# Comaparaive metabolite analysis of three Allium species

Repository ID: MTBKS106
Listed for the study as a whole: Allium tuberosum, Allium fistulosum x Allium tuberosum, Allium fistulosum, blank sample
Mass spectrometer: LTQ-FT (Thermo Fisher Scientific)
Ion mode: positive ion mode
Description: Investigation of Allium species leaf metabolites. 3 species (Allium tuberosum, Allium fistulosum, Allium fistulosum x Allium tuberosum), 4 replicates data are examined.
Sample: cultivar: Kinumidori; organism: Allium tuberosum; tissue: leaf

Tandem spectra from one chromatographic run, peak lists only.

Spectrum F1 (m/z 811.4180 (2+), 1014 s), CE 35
|M/Z|norm. int. [%]|
|:---|:---|
|308.2368|3|
|666.0845|11|
|680.1122|46|
|681.0500|9|
|722.6679|14|
|723.7022|4|
|727.6961|3|
|736.6085|100|
|737.5108|22|
|788.0679|23|
|789.0190|4|
|793.2016|8|
|794.0188|3|
|801.7548|6|
|994.4873|4|
|1065.4836|9|
|1066.5432|4|
|1164.5494|18|
|1165.5784|9|
|1166.6147|3|
|1221.6268|7|
|1222.6344|5|

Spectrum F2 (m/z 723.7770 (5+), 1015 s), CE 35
|M/Z|norm. int. [%]|
|:---|:---|
|675.1721|28|
|683.0686|21|
|686.6889|12|
|693.8334|12|
|697.4533|55|
|700.9506|35|
|702.5634|31|
|706.1927|70|
|767.5869|10|
|792.4608|14|
|797.0869|28|
|807.2372|56|
|810.1642|12|
|814.6958|46|
|815.6381|17|
|821.4700|24|
|825.3597|11|
|826.1572|10|
|843.7139|100|
|853.2230|12|
|857.3922|22|
|882.4518|17|

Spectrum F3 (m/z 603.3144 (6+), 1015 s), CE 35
|M/Z|norm. int. [%]|
|:---|:---|
|532.1160|6|
|567.9990|7|
|580.8615|6|
|581.4947|17|
|583.4785|7|
|585.4907|10|
|587.8178|6|
|588.6352|11|
|589.9254|12|
|638.5952|7|
|652.0742|13|
|653.4714|5|
|657.6248|7|
|671.3755|10|
|672.0819|10|
|675.1115|100|
|675.9770|9|
|701.1225|5|
|702.9782|6|
|706.2750|7|
|766.4998|5|
|851.0567|9|

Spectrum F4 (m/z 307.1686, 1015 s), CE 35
|M/Z|norm. int. [%]|
|:---|:---|
|215.1734|35|
|243.1477|100|
|262.1495|9|
|265.9793|21|
|289.0766|2|

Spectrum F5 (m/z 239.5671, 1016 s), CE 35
|M/Z|norm. int. [%]|
|:---|:---|
|89.0316|13|
|133.1483|24|
|151.1607|17|
|165.0692|14|
|168.0665|7|
|176.9698|9|
|180.2138|4|
|193.1863|12|
|195.1403|7|
|196.8848|15|
|197.9310|21|
|198.9904|18|
|204.1536|11|
|207.1005|10|
|208.2017|6|
|212.1940|5|
|217.1845|5|
|221.1419|100|
|222.0549|24|
|223.0486|53|
|224.9645|9|
|230.0599|7|

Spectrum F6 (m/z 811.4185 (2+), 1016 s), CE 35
|M/Z|norm. int. [%]|
|:---|:---|
|308.3023|2|
|666.0325|16|
|680.0832|53|
|681.1152|8|
|722.4631|6|
|723.1345|7|
|727.8180|4|
|736.6034|100|
|737.5809|19|
|788.0182|18|
|789.0469|7|
|793.5761|7|
|802.0264|4|
|994.4597|4|
|1065.4979|8|
|1066.5142|5|
|1164.5421|17|
|1165.5121|11|
|1166.5457|3|
|1221.5413|7|
|1222.5405|5|

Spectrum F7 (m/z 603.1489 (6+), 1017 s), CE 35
|M/Z|norm. int. [%]|
|:---|:---|
|359.8986|5|
|561.4146|6|
|567.9745|7|
|581.1246|13|
|581.8037|4|
|583.0332|7|
|585.5547|6|
|588.0969|10|
|588.7305|4|
|590.0961|11|
|591.3621|5|
|637.8267|6|
|638.8478|7|
|652.1125|18|
|653.6821|6|
|657.3995|6|
|660.6767|4|
|671.6423|17|
|675.2280|100|
|697.4391|7|
|796.8104|9|
|851.1861|8|

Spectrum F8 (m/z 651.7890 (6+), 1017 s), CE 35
|M/Z|norm. int. [%]|
|:---|:---|
|629.9224|8|
|630.9508|19|
|632.0931|18|
|633.7304|14|
|635.2426|38|
|636.6020|7|
|638.2108|100|
|639.8809|8|
|641.4624|77|
|738.8759|16|
|741.9403|12|
|742.8306|14|
|747.0394|9|
|749.2849|17|
|750.4253|6|
|752.2525|21|
|753.7803|6|
|755.0755|13|
|756.0217|16|
|758.0803|13|
|758.7621|16|
|761.7842|24|

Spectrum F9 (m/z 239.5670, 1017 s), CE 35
|M/Z|norm. int. [%]|
|:---|:---|
|133.0746|21|
|151.0677|56|
|153.1600|15|
|167.1647|8|
|184.2145|12|
|192.9603|25|
|194.1864|35|
|197.0552|11|
|198.0571|29|
|198.9986|11|
|203.0249|9|
|203.9792|29|
|207.0779|13|
|208.0529|23|
|209.9665|8|
|211.0420|28|
|215.8286|8|
|221.1205|100|
|222.1510|71|
|223.1090|57|
|224.0486|11|
|225.1970|10|

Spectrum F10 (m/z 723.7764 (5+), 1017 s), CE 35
|M/Z|norm. int. [%]|
|:---|:---|
|651.8795|17|
|675.1805|32|
|683.0284|20|
|697.4199|61|
|698.9213|24|
|700.6511|43|
|702.6855|58|
|706.1929|76|
|792.2523|18|
|796.8941|51|
|797.5830|23|
|806.8102|56|
|807.6164|38|
|814.3439|20|
|815.0184|69|
|816.9443|25|
|821.4894|26|
|839.2535|30|
|843.3858|92|
|844.0167|100|
|857.7654|25|
|882.5295|21|

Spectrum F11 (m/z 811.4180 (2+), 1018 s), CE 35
|M/Z|norm. int. [%]|
|:---|:---|
|456.1735|2|
|665.7615|7|
|666.4792|6|
|680.0977|41|
|681.0045|8|
|722.6224|12|
|727.7499|4|
|736.6243|100|
|737.5150|14|
|788.0944|17|
|789.0702|3|
|792.7466|2|
|793.5526|7|
|801.7079|6|
|994.5132|3|
|1065.4668|7|
|1066.4736|3|
|1164.5693|14|
|1165.5901|9|
|1166.5284|3|
|1221.5911|6|
|1222.6149|4|

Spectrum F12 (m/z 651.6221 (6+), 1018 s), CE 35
|M/Z|norm. int. [%]|
|:---|:---|
|630.4282|8|
|631.6313|13|
|632.4404|14|
|633.6674|16|
|634.8581|15|
|635.5197|23|
|636.8198|16|
|638.2607|88|
|640.8079|9|
|641.5339|100|
|738.7404|16|
|742.3581|12|
|745.3338|12|
|746.3582|9|
|747.1260|9|
|749.1882|11|
|752.3101|21|
|754.6030|9|
|755.6819|15|
|757.9753|14|
|758.7962|22|
|762.0538|20|

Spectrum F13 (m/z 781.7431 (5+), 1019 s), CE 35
|M/Z|norm. int. [%]|
|:---|:---|
|742.8634|5|
|749.7243|5|
|751.6540|5|
|752.3174|10|
|756.6577|17|
|758.2287|7|
|759.2249|9|
|760.3994|31|
|761.6650|13|
|762.4006|12|
|763.4673|7|
|764.2111|11|
|765.0580|9|
|765.8021|82|
|769.3874|100|
|771.2558|5|
|927.9179|7|
|928.6116|7|
|944.3328|8|
|947.4902|5|
|948.8598|7|
|951.9374|6|

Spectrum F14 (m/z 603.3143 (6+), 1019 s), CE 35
|M/Z|norm. int. [%]|
|:---|:---|
|359.9640|5|
|567.7437|4|
|568.4312|4|
|578.7390|3|
|581.5673|21|
|583.1140|5|
|585.4044|5|
|588.6924|12|
|590.0854|12|
|637.7915|5|
|638.7892|5|
|652.0446|21|
|657.4340|9|
|671.7567|14|
|675.1763|100|
|693.9430|4|
|697.5969|7|
|701.5423|5|
|702.7988|5|
|796.4410|4|
|797.1954|7|
|851.3391|8|

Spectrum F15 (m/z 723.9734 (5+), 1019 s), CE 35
|M/Z|norm. int. [%]|
|:---|:---|
|675.0728|21|
|675.7443|14|
|697.4963|61|
|699.1531|19|
|700.8763|34|
|702.5150|43|
|703.1876|12|
|706.3184|64|
|707.7650|12|
|792.7809|36|
|796.8794|41|
|807.1371|62|
|814.6671|28|
|815.2924|23|
|821.0037|20|
|825.6628|16|
|839.3840|15|
|843.1575|18|
|843.8626|100|
|853.4056|12|
|857.9274|16|
|882.4947|25|

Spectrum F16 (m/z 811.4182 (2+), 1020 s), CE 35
|M/Z|norm. int. [%]|
|:---|:---|
|308.2111|5|
|666.1415|19|
|679.8713|47|
|680.5720|43|
|722.6403|17|
|727.7538|6|
|728.6008|4|
|736.3340|86|
|737.0508|100|
|787.8925|18|
|788.5436|14|
|793.2953|12|
|794.0624|5|
|801.7228|8|
|994.4239|6|
|1065.4755|10|
|1066.4629|6|
|1164.5531|27|
|1165.5762|15|
|1166.5182|5|
|1221.5723|10|
|1222.5994|6|

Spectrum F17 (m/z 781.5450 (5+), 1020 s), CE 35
|M/Z|norm. int. [%]|
|:---|:---|
|743.2160|7|
|746.9278|7|
|752.4182|16|
|753.5125|6|
|755.8729|11|
|756.9164|25|
|758.1646|9|
|758.8406|7|
|759.9067|12|
|760.6155|17|
|761.6295|11|
|762.3287|27|
|763.5643|5|
|764.4509|10|
|765.6904|100|
|767.7287|6|
|769.1204|65|
|769.7422|64|
|771.3168|8|
|911.9708|6|
|928.2503|5|
|944.5957|10|

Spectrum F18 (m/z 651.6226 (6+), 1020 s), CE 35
|M/Z|norm. int. [%]|
|:---|:---|
|630.9113|13|
|631.9757|15|
|633.8322|11|
|635.2393|33|
|636.7274|13|
|637.7786|31|
|638.3885|73|
|641.4136|100|
|735.4314|8|
|738.7551|16|
|742.3986|17|
|743.3041|13|
|745.3082|13|
|746.4332|11|
|748.9724|16|
|752.5373|22|
|753.6309|9|
|754.5927|15|
|755.5646|16|
|756.2355|9|
|758.2133|39|
|761.8095|30|

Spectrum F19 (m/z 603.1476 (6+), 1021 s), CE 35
|M/Z|norm. int. [%]|
|:---|:---|
|360.0540|5|
|557.5269|4|
|567.8441|6|
|581.4624|17|
|583.4743|8|
|584.2285|5|
|585.2929|6|
|586.0242|4|
|588.8327|14|
|589.9305|7|
|590.6090|4|
|591.8145|6|
|634.2972|6|
|637.5928|9|
|638.4263|7|
|639.2292|4|
|652.1850|18|
|671.5727|26|
|675.2266|100|
|797.5506|9|
|850.8638|8|
|851.6398|6|

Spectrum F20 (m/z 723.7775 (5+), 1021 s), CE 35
|M/Z|norm. int. [%]|
|:---|:---|
|671.4891|11|
|675.0415|13|
|675.7996|12|
|679.6110|15|
|693.7337|15|
|697.3107|52|
|700.6064|16|
|702.5587|27|
|706.3895|48|
|708.5425|11|
|792.6292|13|
|797.0912|40|
|806.7650|24|
|807.4102|34|
|814.8823|53|
|820.9905|16|
|821.7607|12|
|825.6271|17|
|839.0294|12|
|843.5441|100|
|857.4663|25|
|882.5020|14|

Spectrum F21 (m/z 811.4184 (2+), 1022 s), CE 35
|M/Z|norm. int. [%]|
|:---|:---|
|666.0878|15|
|666.9006|3|
|680.1204|48|
|681.0153|7|
|722.6794|14|
|727.6174|3|
|728.5476|3|
|736.6129|100|
|737.5338|14|
|787.8499|12|
|788.5897|13|
|793.0601|5|
|793.8817|4|
|801.4653|3|
|802.1071|4|
|1065.5349|7|
|1066.5056|4|
|1164.5442|13|
|1165.5645|9|
|1166.6171|3|
|1221.6416|6|
|1222.6589|4|

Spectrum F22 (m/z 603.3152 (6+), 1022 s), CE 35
|M/Z|norm. int. [%]|
|:---|:---|
|360.0338|5|
|479.5332|4|
|531.8694|5|
|557.5931|5|
|567.9664|5|
|581.3640|16|
|582.9868|4|
|588.8256|7|
|590.0323|9|
|591.0339|4|
|638.1424|5|
|651.9630|9|
|653.8135|4|
|657.3166|6|
|671.5489|13|
|675.2172|100|
|677.5654|4|
|682.5067|4|
|686.1331|4|
|697.4869|7|
|797.0287|8|
|851.2277|12|

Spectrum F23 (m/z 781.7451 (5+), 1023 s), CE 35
|M/Z|norm. int. [%]|
|:---|:---|
|748.6960|10|
|752.2952|14|
|755.3279|6|
|756.0920|18|
|756.9093|15|
|758.1789|12|
|759.2986|16|
|760.5436|35|
|761.6960|20|
|762.3699|18|
|764.3730|14|
|765.3719|53|
|766.0457|58|
|769.0687|61|
|769.7414|100|
|770.9492|7|
|912.3155|7|
|928.0684|13|
|933.2087|6|
|940.0174|7|
|944.1743|8|
|944.8195|8|

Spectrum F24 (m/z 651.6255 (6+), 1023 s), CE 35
|M/Z|norm. int. [%]|
|:---|:---|
|630.8654|18|
|632.1904|18|
|633.6164|11|
|634.9472|23|
|635.6525|16|
|636.9514|12|
|638.3356|91|
|640.0607|7|
|641.4006|100|
|738.8130|16|
|739.7098|8|
|742.7845|18|
|748.6854|7|
|751.7590|11|
|752.6714|10|
|755.1245|18|
|755.9218|15|
|758.1369|20|
|758.8668|15|
|759.5944|8|
|761.5561|12|
|762.2867|10|

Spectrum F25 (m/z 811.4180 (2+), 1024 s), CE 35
|M/Z|norm. int. [%]|
|:---|:---|
|665.7815|9|
|666.5550|11|
|680.0941|81|
|681.0335|16|
|722.6417|23|
|727.6024|8|
|736.3779|100|
|737.0463|85|
|737.9236|6|
|788.1541|30|
|789.1721|6|
|793.2538|11|
|794.2647|6|
|801.4535|4|
|802.0609|7|
|994.4410|7|
|1065.4943|10|
|1066.5361|7|
|1164.5778|27|
|1165.5852|17|
|1221.5764|11|
|1222.5774|7|

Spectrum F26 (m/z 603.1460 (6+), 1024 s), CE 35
|M/Z|norm. int. [%]|
|:---|:---|
|360.0134|4|
|479.5078|4|
|567.6644|6|
|581.2991|18|
|582.8388|5|
|584.3112|6|
|585.5494|5|
|588.6888|13|
|590.0941|9|
|638.0087|7|
|639.1033|6|
|652.1964|14|
|653.7900|4|
|656.8077|5|
|657.4875|5|
|671.6103|15|
|675.1686|100|
|682.7242|5|
|702.5145|4|
|796.8190|9|
|851.1673|8|
|852.0176|6|

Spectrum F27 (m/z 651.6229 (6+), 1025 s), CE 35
|M/Z|norm. int. [%]|
|:---|:---|
|624.2611|8|
|627.2013|8|
|629.7925|12|
|630.9006|15|
|632.1336|28|
|633.8903|14|
|635.1112|39|
|638.3479|100|
|641.4925|95|
|733.8440|8|
|738.5073|9|
|739.1267|16|
|742.0078|12|
|742.8608|14|
|748.9999|10|
|752.2428|21|
|753.6134|9|
|754.7495|8|
|755.7532|29|
|758.1613|24|
|759.0880|15|
|761.8027|23|

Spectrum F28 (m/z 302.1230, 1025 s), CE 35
|M/Z|norm. int. [%]|
|:---|:---|
|112.0454|9|
|140.0211|100|
|182.0812|42|
|206.0342|17|
|218.1037|2|
|236.0572|3|
|248.0879|14|
|260.7439|35|
|265.9827|8|
|284.0047|23|

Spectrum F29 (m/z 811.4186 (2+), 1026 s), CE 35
|M/Z|norm. int. [%]|
|:---|:---|
|308.2489|3|
|666.0761|11|
|679.8441|21|
|680.6017|37|
|722.6499|14|
|723.6177|3|
|727.7738|5|
|736.5679|100|
|737.4933|20|
|788.1553|18|
|789.0738|4|
|793.1605|7|
|794.0521|6|
|801.7576|7|
|994.4235|3|
|1065.4598|6|
|1066.5850|5|
|1164.5527|19|
|1165.5227|10|
|1166.6389|3|
|1221.5433|8|
|1222.5656|3|

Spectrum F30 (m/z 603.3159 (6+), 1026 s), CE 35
|M/Z|norm. int. [%]|
|:---|:---|
|359.9927|5|
|479.5085|5|
|531.9913|4|
|567.9745|8|
|578.5502|4|
|581.3068|22|
|588.7980|6|
|590.1764|14|
|637.9235|9|
|638.9835|7|
|648.7352|4|
|652.2585|20|
|653.6287|5|
|657.0770|9|
|659.6910|4|
|662.3031|4|
|671.3770|13|
|672.0036|10|
|675.1648|100|
|697.5291|4|
|796.8853|9|
|851.0344|7|

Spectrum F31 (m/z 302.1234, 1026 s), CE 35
|M/Z|norm. int. [%]|
|:---|:---|
|112.0889|6|
|140.1118|100|
|182.0442|42|
|206.0858|17|
|218.0588|2|
|236.0669|3|
|248.0950|13|
|260.7445|27|
|266.0646|8|
|278.8114|8|
|284.0711|23|

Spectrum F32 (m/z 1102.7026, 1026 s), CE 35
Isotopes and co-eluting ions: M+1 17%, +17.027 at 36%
|M/Z|norm. int. [%]|
|:---|:---|
|339.0897|8|
|485.3198|21|
|486.3519|16|
|487.2891|4|
|537.2429|4|
|607.3841|6|
|608.2855|10|
|647.2415|23|
|648.4271|27|
|665.2967|82|
|666.4052|100|
|834.4969|4|
|835.3695|5|
|874.6118|5|
|891.6268|6|
|892.3510|12|
|893.3270|8|
|989.5220|6|
|1043.9817|8|
|1044.6106|18|
|1074.6115|6|
|1084.5632|43|

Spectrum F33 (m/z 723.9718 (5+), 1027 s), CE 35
|M/Z|norm. int. [%]|
|:---|:---|
|674.8961|9|
|679.3990|11|
|693.9420|14|
|697.3740|43|
|700.7366|22|
|701.3866|8|
|702.7664|29|
|706.1737|37|
|708.0190|8|
|797.0295|33|
|797.7468|10|
|807.0002|37|
|807.9551|19|
|814.4092|8|
|815.0270|33|
|817.0174|8|
|821.4486|11|
|839.0887|8|
|843.7310|100|
|853.6280|9|
|857.4833|17|
|883.0264|11|

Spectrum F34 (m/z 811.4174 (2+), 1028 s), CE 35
|M/Z|norm. int. [%]|
|:---|:---|
|308.1318|4|
|665.7628|10|
|666.5115|13|
|680.0764|67|
|681.0546|13|
|722.5993|15|
|736.3307|82|
|737.0089|100|
|737.9409|6|
|788.1790|27|
|789.0031|7|
|793.1725|9|
|794.1060|5|
|801.7414|7|
|994.4390|5|
|1065.5649|9|
|1066.5898|6|
|1164.5132|24|
|1165.5538|15|
|1166.5881|7|
|1221.6429|13|
|1222.5959|7|

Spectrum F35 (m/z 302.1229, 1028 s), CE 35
|M/Z|norm. int. [%]|
|:---|:---|
|112.0508|9|
|140.0737|100|
|182.1163|42|
|206.1092|18|
|236.1042|3|
|248.0759|13|
|260.8539|29|
|266.1105|7|
|278.7147|8|
|284.0628|25|

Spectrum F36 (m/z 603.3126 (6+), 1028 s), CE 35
|M/Z|norm. int. [%]|
|:---|:---|
|359.9663|5|
|479.6934|5|
|567.8071|7|
|581.3438|22|
|583.3928|5|
|584.2062|4|
|584.8281|6|
|585.7736|8|
|588.5867|13|
|589.8815|8|
|590.5450|5|
|637.8575|5|
|638.9517|8|
|652.0837|18|
|653.7343|7|
|657.4527|7|
|671.6217|13|
|674.2667|5|
|675.1545|100|
|697.3892|4|
|744.5433|5|
|851.1480|8|

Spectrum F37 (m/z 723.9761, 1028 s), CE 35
|M/Z|norm. int. [%]|
|:---|:---|
|598.9830|15|
|652.4119|17|
|661.7937|9|
|674.6852|16|
|675.3203|29|
|679.3498|26|
|682.9783|11|
|686.3182|15|
|693.3841|8|
|694.0806|9|
|695.7145|9|
|697.4420|75|
|699.3091|16|
|700.7424|61|
|701.5737|18|
|702.5832|53|
|703.2769|17|
|704.1627|11|
|706.1273|100|
|706.9807|14|
|708.0455|14|
|708.7952|12|

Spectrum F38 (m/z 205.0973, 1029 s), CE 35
|M/Z|norm. int. [%]|
|:---|:---|
|188.0825|100|

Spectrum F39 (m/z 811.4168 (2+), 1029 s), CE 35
|M/Z|norm. int. [%]|
|:---|:---|
|308.2220|3|
|666.0604|12|
|679.8217|28|
|680.5220|29|
|722.5906|12|
|723.4241|2|
|727.6167|4|
|736.5811|100|
|737.5615|20|
|787.8882|9|
|788.5524|10|
|793.2305|7|
|794.0380|4|
|801.7256|7|
|994.5002|4|
|1065.4800|7|
|1066.4597|4|
|1164.5930|15|
|1165.5930|12|
|1166.6248|3|
|1221.5676|6|
|1222.6179|4|

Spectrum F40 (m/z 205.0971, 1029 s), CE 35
|M/Z|norm. int. [%]|
|:---|:---|
|188.0416|100|

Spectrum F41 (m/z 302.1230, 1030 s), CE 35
|M/Z|norm. int. [%]|
|:---|:---|
|112.1039|9|
|140.0151|100|
|182.0574|43|
|206.1200|16|
|218.1581|2|
|236.1323|2|
|248.0616|12|
|260.3038|4|
|260.9498|30|
|265.9719|10|
|278.7917|6|
|284.1743|26|

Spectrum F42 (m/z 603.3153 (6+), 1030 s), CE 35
|M/Z|norm. int. [%]|
|:---|:---|
|567.8517|8|
|581.3401|23|
|583.1662|8|
|584.2117|9|
|585.6888|6|
|588.4963|14|
|589.5201|5|
|590.4974|9|
|637.7036|7|
|638.7368|10|
|648.4772|7|
|652.0570|18|
|652.7598|5|
|653.9335|6|
|657.3351|8|
|671.7017|22|
|674.5988|5|
|675.2868|100|
|697.6210|7|
|702.2865|5|
|766.4277|5|
|851.0723|7|

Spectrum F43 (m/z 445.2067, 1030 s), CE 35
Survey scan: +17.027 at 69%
|M/Z|norm. int. [%]|
|:---|:---|
|153.1192|6|
|213.1241|6|
|220.0355|6|
|229.1813|7|
|261.1185|7|
|278.9897|6|
|282.2975|8|
|305.8765|7|
|321.0956|5|
|340.9138|19|
|347.0118|10|
|354.8691|27|
|361.7010|5|
|381.4108|20|
|401.1822|11|
|408.3087|12|
|413.0542|6|
|423.4203|10|
|426.9116|59|
|429.2014|100|
|430.8995|6|
|436.2548|23|

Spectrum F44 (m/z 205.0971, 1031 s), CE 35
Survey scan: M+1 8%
|M/Z|norm. int. [%]|
|:---|:---|
|188.0711|100|

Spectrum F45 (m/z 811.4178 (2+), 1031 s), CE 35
|M/Z|norm. int. [%]|
|:---|:---|
|308.3401|3|
|665.8624|6|
|666.5867|7|
|680.1060|47|
|680.9911|9|
|722.6556|13|
|727.9749|4|
|736.6111|100|
|737.4846|20|
|787.8686|11|
|788.5430|11|
|793.2411|5|
|794.0942|4|
|801.7303|8|
|994.4360|5|
|1065.5085|8|
|1066.5077|3|
|1164.5461|16|
|1165.4851|11|
|1166.5408|4|
|1221.6022|8|
|1222.6061|4|

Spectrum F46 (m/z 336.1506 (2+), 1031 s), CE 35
|M/Z|norm. int. [%]|
|:---|:---|
|283.7303|2|
|292.7748|14|
|318.4875|3|
|322.2550|100|
|327.4924|46|
|328.2096|3|
|584.2979|4|
|612.2419|5|

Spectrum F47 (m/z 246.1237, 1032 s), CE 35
|M/Z|norm. int. [%]|
|:---|:---|
|124.0581|5|
|143.8115|4|
|177.1681|6|
|189.9922|8|
|199.9976|9|
|200.8302|6|
|201.9214|6|
|202.9673|8|
|203.9704|68|
|204.9799|100|
|207.0065|10|
|210.0539|5|
|211.1226|4|
|217.0958|8|
|218.0394|19|
|218.9570|5|
|220.9775|5|
|223.0303|15|
|228.1181|18|
|230.1495|7|
|230.9426|6|
|232.0086|9|

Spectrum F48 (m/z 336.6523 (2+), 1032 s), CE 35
|M/Z|norm. int. [%]|
|:---|:---|
|292.7916|11|
|322.3698|100|
|323.2303|2|
|327.1642|13|
|327.7962|30|
|584.2565|3|
|612.2045|3|

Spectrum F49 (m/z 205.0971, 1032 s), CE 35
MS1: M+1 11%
|M/Z|norm. int. [%]|
|:---|:---|
|188.0645|100|

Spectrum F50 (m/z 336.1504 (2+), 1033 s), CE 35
|M/Z|norm. int. [%]|
|:---|:---|
|292.8114|11|
|322.2649|100|
|327.4589|38|
|328.2097|4|
|584.1971|3|
|612.2769|5|

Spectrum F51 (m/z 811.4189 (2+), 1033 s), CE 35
|M/Z|norm. int. [%]|
|:---|:---|
|666.1141|10|
|667.1567|3|
|679.8826|26|
|680.5466|27|
|681.4231|4|
|722.6138|14|
|723.5380|3|
|727.8088|4|
|736.6005|100|
|737.5421|15|
|787.8040|10|
|788.5567|15|
|793.0797|8|
|794.0727|4|
|801.9197|3|
|1065.5065|8|
|1066.4719|5|
|1164.5037|16|
|1165.5316|9|
|1166.5737|3|
|1221.5894|7|
|1222.5901|6|

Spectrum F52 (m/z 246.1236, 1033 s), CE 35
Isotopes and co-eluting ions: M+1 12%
|M/Z|norm. int. [%]|
|:---|:---|
|185.1458|2|
|189.9702|3|
|200.0865|4|
|201.8951|3|
|202.8908|8|
|204.1395|30|
|205.0749|100|
|206.0819|3|
|206.8119|6|
|209.2309|6|
|218.0425|18|
|222.9201|20|
|224.7698|2|
|227.9689|17|
|230.2727|9|
|232.1149|5|

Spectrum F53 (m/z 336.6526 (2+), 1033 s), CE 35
|M/Z|norm. int. [%]|
|:---|:---|
|292.7951|12|
|322.3291|100|
|323.2451|3|
|327.4896|36|
|328.2131|9|
|584.2820|4|
|612.2640|4|

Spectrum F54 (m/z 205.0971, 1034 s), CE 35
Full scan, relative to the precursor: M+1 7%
|M/Z|norm. int. [%]|
|:---|:---|
|188.0894|100|

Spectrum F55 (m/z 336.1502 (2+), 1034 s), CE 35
|M/Z|norm. int. [%]|
|:---|:---|
|292.5956|12|
|293.2131|2|
|322.2881|100|
|327.4900|41|
|328.2039|4|
|584.2142|4|
|612.1996|3|

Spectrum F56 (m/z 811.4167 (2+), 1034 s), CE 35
|M/Z|norm. int. [%]|
|:---|:---|
|666.1497|13|
|680.1114|48|
|680.9077|7|
|681.5406|3|
|722.7200|13|
|723.6821|3|
|727.7089|4|
|736.5693|100|
|737.4810|18|
|787.8517|12|
|788.6000|10|
|793.1574|7|
|794.0300|5|
|801.6921|6|
|994.4648|4|
|1065.5659|7|
|1066.4968|4|
|1164.5715|16|
|1165.5233|8|
|1166.5090|4|
|1221.5569|7|
|1222.6152|5|

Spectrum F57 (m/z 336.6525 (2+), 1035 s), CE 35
|M/Z|norm. int. [%]|
|:---|:---|
|235.1857|2|
|292.8056|13|
|322.3299|100|
|323.2499|4|
|327.5347|40|
|328.2286|7|
|584.2831|3|
|612.2317|5|

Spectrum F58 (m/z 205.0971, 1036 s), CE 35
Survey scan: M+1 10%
|M/Z|norm. int. [%]|
|:---|:---|
|188.0800|100|

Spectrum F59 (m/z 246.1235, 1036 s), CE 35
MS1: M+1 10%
|M/Z|norm. int. [%]|
|:---|:---|
|173.0096|7|
|176.0273|6|
|176.9959|5|
|181.9334|9|
|189.9346|9|
|193.0010|3|
|202.1927|13|
|203.2307|11|
|204.1190|68|
|205.0986|100|
|207.0142|10|
|209.0610|2|
|210.2492|3|
|211.0617|3|
|218.1796|19|
|218.9662|4|
|222.9494|18|
|225.8862|10|
|228.0798|14|
|230.1925|10|
|232.2473|7|
|240.8592|4|

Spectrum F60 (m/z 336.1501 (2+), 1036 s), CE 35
|M/Z|norm. int. [%]|
|:---|:---|
|264.3353|2|
|292.7675|12|
|318.5132|2|
|322.3075|100|
|327.5678|42|
|584.2249|3|
|612.1732|3|
